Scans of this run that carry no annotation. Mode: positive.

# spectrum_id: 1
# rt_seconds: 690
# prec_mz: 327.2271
m/z Abund
105.0746 14
111.1172 13
125.0971 13
156.1378 16
260.9274 16
268.1228 16
308.2872 14
315.6690 13
325.2120 26
327.2265 100
END

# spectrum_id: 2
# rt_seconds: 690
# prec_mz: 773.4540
m/z Abund
156.1358 13
157.1416 10
172.1174 9
368.2443 8
431.1780 9
435.3163 100
436.3224 35
439.1337 19
556.3198 7
773.4543 12
END

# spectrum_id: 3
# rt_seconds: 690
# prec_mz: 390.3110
m/z Abund
109.0999 18
137.1355 23
301.2882 23
319.2989 75
320.3021 18
336.3259 100
354.3353 24
355.3175 20
372.2956 28
390.3123 29
END

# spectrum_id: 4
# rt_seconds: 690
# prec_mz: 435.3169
m/z Abund
163.0768 6
173.1235 6
282.2766 11
283.2812 9
308.2207 6
331.2160 8
367.2418 14
394.2195 6
395.2436 6
435.3179 100
END

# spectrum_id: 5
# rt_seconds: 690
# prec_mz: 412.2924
m/z Abund
278.0944 4
282.2780 100
283.2814 26
301.9948 4
310.3103 8
359.2357 5
376.3174 98
377.3198 26
410.3788 8
412.2949 35
END

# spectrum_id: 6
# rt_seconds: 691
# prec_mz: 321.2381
m/z Abund
149.1356 13
166.0459 14
167.9958 22
224.0887 14
261.2179 20
278.2438 14
285.1749 12
303.2259 14
306.2045 16
321.2381 100
END

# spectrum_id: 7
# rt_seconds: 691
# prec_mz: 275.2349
m/z Abund
107.0848 12
123.0787 15
135.1186 16
137.1342 11
139.1400 12
171.1152 14
201.1652 19
227.1108 13
257.2304 26
275.2370 100
END

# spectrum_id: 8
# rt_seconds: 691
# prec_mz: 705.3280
m/z Abund
116.0564 9
172.1142 18
364.0703 10
365.1365 14
367.2378 100
368.2417 23
435.3079 9
499.9913 8
562.0377 9
701.4296 9
END

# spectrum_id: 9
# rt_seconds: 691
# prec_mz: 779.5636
m/z Abund
116.0543 28
140.1421 18
172.1152 48
365.1307 30
367.2383 100
435.3182 24
437.3300 16
439.1334 92
440.1320 25
441.1320 57
END

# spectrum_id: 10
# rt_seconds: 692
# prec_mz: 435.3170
m/z Abund
167.0193 8
172.1232 5
189.1039 6
198.0302 6
367.2616 6
392.1831 8
393.2400 6
401.7709 5
415.4282 6
435.3186 100
END

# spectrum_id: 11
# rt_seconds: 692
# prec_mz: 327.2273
m/z Abund
123.1194 9
149.1355 12
205.1992 15
271.2405 9
285.2749 9
286.2816 9
319.1578 12
325.2135 16
325.2558 15
327.2293 100
END

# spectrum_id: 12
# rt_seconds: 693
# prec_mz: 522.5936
m/z Abund
123.1194 15
134.0532 14
150.1315 17
173.1182 17
181.9854 12
242.1190 12
243.1792 11
323.2346 13
383.1900 14
522.5920 100
END

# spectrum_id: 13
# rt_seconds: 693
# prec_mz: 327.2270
m/z Abund
123.1127 8
186.1352 7
261.2520 8
265.1551 8
272.1491 8
285.2776 12
287.2386 8
309.2189 8
325.2127 10
327.2278 100
END

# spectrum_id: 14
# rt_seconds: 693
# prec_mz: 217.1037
m/z Abund
128.9865 11
159.0808 9
173.0912 10
177.0974 12
192.9989 12
201.0918 9
201.1284 12
203.1090 10
203.1431 12
217.1031 100
END

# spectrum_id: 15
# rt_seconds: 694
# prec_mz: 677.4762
m/z Abund
327.2286 15
329.2375 19
344.8376 16
361.0715 23
374.3048 17
393.2589 27
394.2520 21
642.3809 15
674.5312 15
677.4813 100
END

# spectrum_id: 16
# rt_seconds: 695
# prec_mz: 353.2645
m/z Abund
245.2348 12
257.1858 11
287.2386 9
310.2203 11
311.1887 8
328.2323 9
331.2995 16
335.2948 10
336.2958 15
353.2666 100
END

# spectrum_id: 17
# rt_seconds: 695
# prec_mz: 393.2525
m/z Abund
128.9798 6
151.0323 7
184.0704 6
213.1624 6
214.0009 6
338.2503 6
359.7826 6
391.2831 6
391.3189 9
393.2543 100
END

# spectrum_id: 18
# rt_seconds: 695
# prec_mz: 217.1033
m/z Abund
105.0704 10
145.0971 11
154.9512 7
173.0212 5
178.1637 8
188.1062 9
192.9962 6
196.0912 9
209.0687 11
217.1050 100
END

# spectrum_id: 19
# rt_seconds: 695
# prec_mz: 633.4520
m/z Abund
184.0692 6
295.2026 6
327.2297 18
329.2460 17
331.2537 7
353.2704 9
361.0786 7
617.3633 6
631.3497 6
633.4520 100
END

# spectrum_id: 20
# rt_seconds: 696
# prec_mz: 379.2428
m/z Abund
211.0619 6
287.2387 6
293.1811 8
294.1808 8
295.1925 7
311.1892 11
329.2016 9
377.2333 7
377.3015 21
379.2444 100
END

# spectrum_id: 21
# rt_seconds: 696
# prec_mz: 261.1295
m/z Abund
121.0611 10
147.0803 10
161.1333 8
162.1023 13
185.0779 13
214.9745 9
222.1854 10
250.1682 10
259.2049 21
261.1296 100
END

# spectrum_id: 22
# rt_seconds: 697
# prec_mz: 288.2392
m/z Abund
105.0684 28
109.1007 36
123.1188 58
147.1203 26
169.1013 28
171.1323 26
205.1640 32
269.2234 26
271.2393 29
288.2421 100
END

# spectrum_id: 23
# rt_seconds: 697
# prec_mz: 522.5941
m/z Abund
128.9866 13
168.1013 14
209.1004 12
299.1344 12
318.3228 12
325.1338 11
446.8117 12
507.3340 11
520.2519 14
522.5955 100
END

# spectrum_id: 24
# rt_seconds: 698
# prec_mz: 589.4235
m/z Abund
304.2614 31
305.1883 5
305.2637 7
309.2190 7
309.2731 5
327.2364 6
347.2625 7
401.0211 6
433.2399 5
589.4257 100
END

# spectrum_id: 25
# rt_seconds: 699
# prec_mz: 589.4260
m/z Abund
173.0736 8
281.8672 9
285.2150 10
304.2615 26
305.1894 13
305.2566 11
309.2186 37
310.2262 17
331.8136 9
589.4268 100
END

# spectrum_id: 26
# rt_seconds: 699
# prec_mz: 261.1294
m/z Abund
167.0346 14
172.1126 12
192.9077 10
203.1402 11
207.1222 12
222.1770 10
228.1495 10
258.1250 16
259.2029 38
261.1311 100
END

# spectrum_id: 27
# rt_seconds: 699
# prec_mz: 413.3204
m/z Abund
116.0534 20
196.0912 15
353.7980 15
367.1887 15
371.1822 15
391.1797 16
396.3638 19
407.2100 22
411.2362 17
413.3225 100
END

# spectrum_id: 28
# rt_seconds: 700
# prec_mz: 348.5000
m/z Abund
95.0869 7
263.1694 6
265.2138 7
269.2218 7
307.2040 10
309.2192 100
310.2217 26
315.7040 7
318.2339 6
327.2315 23
END

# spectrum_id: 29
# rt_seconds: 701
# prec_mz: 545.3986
m/z Abund
116.0514 9
172.1170 21
186.1352 7
266.2001 7
268.9739 10
270.9717 25
286.0256 11
336.3352 8
474.0627 7
545.4022 100
END

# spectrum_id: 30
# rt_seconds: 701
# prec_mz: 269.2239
m/z Abund
106.0704 21
129.0702 21
130.1567 29
137.1307 21
155.0776 21
158.1524 55
182.1089 21
199.1450 22
259.1461 26
269.2261 100
END

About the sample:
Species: Actinomyces meyeri
Acquired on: maXis
Material: biofilm extract
Title: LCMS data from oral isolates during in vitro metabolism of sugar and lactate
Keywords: oral bacteria
Repository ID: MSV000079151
